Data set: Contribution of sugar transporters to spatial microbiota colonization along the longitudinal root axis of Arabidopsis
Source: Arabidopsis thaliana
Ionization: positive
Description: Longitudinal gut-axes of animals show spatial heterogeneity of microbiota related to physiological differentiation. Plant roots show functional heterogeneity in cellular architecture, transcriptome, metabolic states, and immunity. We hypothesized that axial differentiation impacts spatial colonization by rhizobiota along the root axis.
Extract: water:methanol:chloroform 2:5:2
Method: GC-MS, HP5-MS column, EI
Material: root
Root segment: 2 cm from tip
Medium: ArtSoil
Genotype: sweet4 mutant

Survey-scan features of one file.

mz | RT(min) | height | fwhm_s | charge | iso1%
244.1 | 13.56 | 8.5e3 | 2 | - | -
84.0 | 13.56 | 7.2e3 | 2 | - | -
302.1 | 13.56 | 7.0e3 | 2 | - | -
140.0 | 13.56 | 6.7e3 | 2 | - | -
272.1 | 13.56 | 6.4e3 | 2 | - | -
172.0 | 13.56 | 6.2e3 | 2 | - | -
112.0 | 13.56 | 6.0e3 | 2 | - | -
173.1 | 13.56 | 5.9e3 | 2 | - | -
211.0 | 13.56 | 4.4e3 | 4 | - | -
144.0 | 13.56 | 4.3e3 | 2 | - | -
102.0 | 13.56 | 4.3e3 | 2 | - | -
174.0 | 13.56 | 3.4e3 | 2 | - | -
119.0 | 13.56 | 3.4e3 | 3 | - | -
70.0 | 13.56 | 3.3e3 | 2 | - | -
202.1 | 13.56 | 3.2e3 | 2 | - | -
85.0 | 13.56 | 3.2e3 | 3 | - | -
183.0 | 13.56 | 3.0e3 | 2 | - | -
167.0 | 13.56 | 2.8e3 | 2 | - | -
213.0 | 13.56 | 2.7e3 | 2 | - | -
190.0 | 13.56 | 2.3e3 | 2 | - | -
212.0 | 13.56 | 2.0e3 | 3 | - | -
162.0 | 13.56 | 1.6e3 | 2 | - | -
304.1 | 13.56 | 1.6e3 | 2 | - | -
186.0 | 13.56 | 1.5e3 | 2 | - | -
239.0 | 13.56 | 1.5e3 | 3 | - | -
161.0 | 13.56 | 1.4e3 | 4 | - | -
176.0 | 13.56 | 1.3e3 | 2 | - | -
249.0 | 13.56 | 1.2e3 | 1 | - | -
93.9 | 13.56 | 1.1e3 | 2 | - | -
72.1 | 13.56 | 1.1e4 | 2 | - | -
83.1 | 13.56 | 8.6e3 | 2 | - | -
344.2 | 13.56 | 8.0e3 | 2 | - | -
113.0 | 13.56 | 6.8e3 | 2 | - | -
258.1 | 13.56 | 6.1e3 | 2 | - | -
61.0 | 13.56 | 4.3e3 | 2 | - | -
141.0 | 13.56 | 3.2e3 | 2 | - | -
99.0 | 13.56 | 2.8e3 | 3 | - | -
214.1 | 13.56 | 2.5e3 | 2 | - | -
153.1 | 13.56 | 2.3e3 | 2 | - | -
66.9 | 13.56 | 2.2e3 | 31 | - | -
